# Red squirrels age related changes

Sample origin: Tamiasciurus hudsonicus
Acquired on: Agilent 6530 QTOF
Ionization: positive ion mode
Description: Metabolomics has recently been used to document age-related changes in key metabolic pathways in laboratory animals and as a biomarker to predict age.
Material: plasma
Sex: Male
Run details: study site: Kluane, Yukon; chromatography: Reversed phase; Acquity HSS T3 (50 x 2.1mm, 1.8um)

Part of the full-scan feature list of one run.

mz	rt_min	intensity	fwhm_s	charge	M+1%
840.573	23.33	2.5e5	5	1	48
401.342	23.33	1.1e5	3	1	29
428.772	23.33	2.9e4	6	2	51
423.324	23.33	2.7e4	4	1	29
800.579	23.33	1.1e5	5	1	47
822.562	23.33	5.3e4	15	-	-
816.575	23.38	8.8e5	6	1	51
838.557	23.38	2.8e5	7	1	49
427.763	23.38	4.5e4	11	2	48
804.577	23.39	2.4e4	8	1	48
772.549	23.41	3.3e5	8	1	45
794.531	23.42	1.0e5	8	1	45
864.573	23.45	6.6e4	4	1	51
866.586	23.48	4.0e4	6	1	49
820.552	23.48	9.5e4	6	1	49
844.599	23.48	5.9e4	6	1	47
798.565	23.49	2.2e5	7	1	48
297.279	23.50	3.4e4	3	1	22
818.593	23.55	6.2e5	5	1	48
840.574	23.55	2.5e5	5	1	48
802.599	23.59	5.1e5	5	1	48
784.586	23.59	9.2e4	6	1	48
420.772	23.59	4.6e4	5	2	46
824.580	23.60	2.4e5	6	1	49
445.369	23.61	5.5e4	4	1	32
485.362	23.62	6.2e4	4	1	32
842.591	23.63	1.2e5	5	1	50
774.565	23.63	5.3e4	6	1	46
864.574	23.64	7.9e4	5	1	51
385.347	23.64	3.9e4	3	1	29
425.340	23.64	3.0e4	3	1	31
849.581	23.64	2.5e4	6	-	-
796.549	23.65	4.0e4	6	1	48
675.545	23.66	5.9e4	4	1	38
671.489	23.66	2.2e4	6	1	46
608.465	23.71	3.3e4	4	1	39
798.565	23.73	5.3e4	4	1	51
820.560	23.73	4.6e4	5	1	46
828.604	23.73	3.4e4	19	1	49
850.590	23.73	2.7e4	17	1	49
844.603	23.74	5.1e4	7	1	48
866.586	23.74	3.2e4	11	1	48
701.558	23.76	1.2e5	4	1	43
846.572	23.76	4.3e4	6	1	50
723.540	23.76	2.9e4	3	1	47
800.581	23.78	6.5e5	10	1	49
822.563	23.78	3.5e5	11	1	49
419.767	23.78	5.2e4	10	2	51
721.585	23.81	4.0e4	4	1	48
143.959	23.83	4.4e4	29	-	-
653.476	23.83	2.6e4	5	1	43
84.960	23.83	2.6e4	18	-	-
671.492	23.83	2.2e4	4	1	46
125.986	23.84	5.8e4	18	-	-
184.986	23.84	3.8e4	29	-	-
168.983	23.84	3.0e4	19	1	17
864.576	23.86	3.4e4	4	1	51
689.563	23.87	2.4e5	4	1	42
711.544	23.87	8.2e4	3	1	41
842.593	23.87	6.1e4	4	1	52
848.581	23.87	6.0e4	5	1	52
901.728	23.88	6.1e4	6	1	61
469.367	23.89	2.3e5	2	1	30
826.596	23.89	9.3e4	9	1	50
569.386	23.90	1.2e6	3	1	35
429.374	23.90	1.9e5	3	1	30
564.431	23.91	2.5e5	3	1	34
839.570	23.91	2.4e4	3	2	104
592.461	23.91	2.2e4	3	1	38
547.404	23.92	3.8e5	3	1	33
831.574	23.92	2.6e4	2	2	101
823.572	23.93	2.9e4	3	2	92
553.391	23.93	1.3e6	6	1	36
604.497	23.93	2.5e4	5	1	38
531.409	23.94	1.3e6	4	1	36
815.580	23.94	3.6e4	3	2	90
804.557	23.94	3.4e4	7	1	47
576.465	23.94	2.6e4	6	1	38
730.538	23.95	4.2e4	4	1	45
983.732	23.96	2.5e4	4	1	63
285.181	23.97	3.0e4	4	2	33
780.555	23.98	4.9e5	5	1	49
409.755	24.00	2.3e4	5	2	52
84.960	24.03	2.6e4	7	-	-
125.986	24.03	6.5e4	7	-	-
143.959	24.03	4.5e4	7	-	-
901.726	24.03	4.0e4	4	1	57
184.986	24.03	3.8e4	7	1	7
168.983	24.03	3.2e4	7	1	17
899.712	24.03	2.4e4	4	1	65
824.579	24.04	5.7e4	5	1	48
703.576	24.09	1.5e6	5	1	45
722.545	24.10	3.2e4	5	2	80
725.558	24.11	2.4e5	6	1	42
371.265	24.12	6.5e4	6	2	43
768.552	24.15	2.4e4	4	1	51
828.553	24.16	1.4e5	3	1	51
422.761	24.16	2.6e4	3	2	53
806.570	24.17	3.6e5	3	1	50
766.535	24.17	2.5e4	3	1	48
744.555	24.18	8.4e4	4	1	45
782.572	24.21	9.9e5	6	1	51
756.556	24.21	5.5e5	5	1	46
778.537	24.24	9.5e4	8	1	46
729.591	24.24	8.6e4	4	1	44
143.959	24.28	3.7e4	10	-	-
125.986	24.29	5.4e4	10	-	-
184.985	24.29	3.2e4	10	1	9
168.982	24.29	2.8e4	10	1	15
84.960	24.29	2.2e4	10	-	-
732.554	24.29	3.8e4	5	1	46
705.591	24.31	1.3e5	4	1	45
727.572	24.31	3.4e4	4	1	45
770.569	24.32	2.7e4	7	1	51
806.570	24.34	3.3e5	4	1	50
828.554	24.35	1.1e5	4	1	54
717.591	24.36	9.0e4	4	1	43
832.584	24.36	5.3e4	4	1	50
739.572	24.36	2.2e4	3	-	-
830.565	24.38	5.3e4	3	1	46
808.584	24.39	1.7e5	4	1	49
410.762	24.39	4.2e4	15	2	49
804.553	24.39	2.3e5	15	1	48
782.570	24.40	1.1e6	4	1	51
758.571	24.49	1.6e6	7	1	48
780.554	24.51	2.4e5	5	1	47
770.570	24.51	2.7e4	4	1	49
398.762	24.52	4.1e4	4	2	46
125.986	24.53	2.7e4	4	-	-
808.586	24.54	4.9e5	4	1	49
830.568	24.54	1.0e5	3	1	53
746.570	24.56	2.6e4	4	1	49
784.587	24.60	1.5e6	12	1	50
742.546	24.62	3.0e4	4	1	46
411.770	24.64	3.9e4	5	2	46
125.986	24.65	2.6e4	4	-	-
731.609	24.68	3.3e5	5	1	45
808.586	24.69	2.9e5	4	1	46
753.589	24.69	5.7e4	5	1	51
830.569	24.69	4.4e4	4	1	52
806.569	24.70	3.2e5	11	1	49
369.353	24.70	1.6e5	5	1	30
766.576	24.70	7.3e4	4	1	47
834.602	24.72	1.3e5	4	1	52
768.590	24.72	7.5e4	4	1	44
818.569	24.72	4.0e4	4	1	53
796.586	24.73	2.3e5	4	1	50
734.571	24.74	2.3e5	4	1	44
756.554	24.74	4.3e4	5	1	45
810.602	24.76	2.7e5	7	1	50
832.582	24.77	5.6e4	5	1	52
125.986	24.77	3.2e4	9	-	-
772.587	24.78	5.0e5	4	1	46
794.568	24.78	1.0e5	4	1	47
784.586	24.82	1.0e6	5	1	51
768.590	24.84	5.2e4	4	1	49
757.622	24.85	5.0e4	4	1	55
744.590	24.89	5.0e4	6	1	50
760.587	24.90	1.4e6	6	1	49
782.569	24.94	2.6e5	7	1	46
399.770	24.94	4.7e4	7	2	46
184.986	24.97	2.4e4	8	-	-
834.603	24.99	3.0e5	5	1	54
794.607	24.99	1.3e5	4	1	50
856.584	24.99	1.1e5	4	1	53
816.586	24.99	4.3e4	4	1	53
143.959	24.99	2.9e4	8	-	-
125.986	25.00	4.6e4	7	-	-
745.621	25.02	4.5e4	4	1	44
798.600	25.02	3.0e4	9	1	51
792.576	25.02	3.0e4	4	1	51
808.585	25.03	1.2e5	4	1	50
770.607	25.03	6.4e4	4	1	47
412.777	25.03	2.2e4	3	2	53
832.585	25.05	1.1e5	4	1	52
810.604	25.07	1.1e6	4	1	53
786.602	25.19	1.5e6	7	1	51
744.556	25.20	4.1e4	4	1	44
810.598	25.22	1.0e5	7	1	42
808.584	25.23	2.3e5	9	1	50
836.615	25.24	5.1e4	6	1	49
412.777	25.24	4.0e4	8	2	54
774.602	25.29	1.2e5	5	1	47
796.591	25.30	4.1e4	5	1	48
770.605	25.34	5.9e4	5	1	49
792.587	25.34	2.7e4	5	1	54
184.985	25.36	3.2e4	12	-	-
824.614	25.37	2.5e4	5	-	-
768.586	25.39	3.1e4	5	1	45
746.606	25.39	8.3e4	5	1	47
781.619	25.42	3.1e4	6	1	52
759.639	25.43	1.7e5	6	1	47
813.622	25.44	3.9e5	10	1	28
836.611	25.46	6.5e4	8	1	39
425.785	25.48	3.6e4	11	2	53
812.618	25.49	7.4e5	10	-	-
834.600	25.49	2.2e5	11	1	50
752.560	25.51	2.7e4	5	1	48
824.615	25.53	3.5e4	9	1	55
762.602	25.54	1.3e5	5	1	44
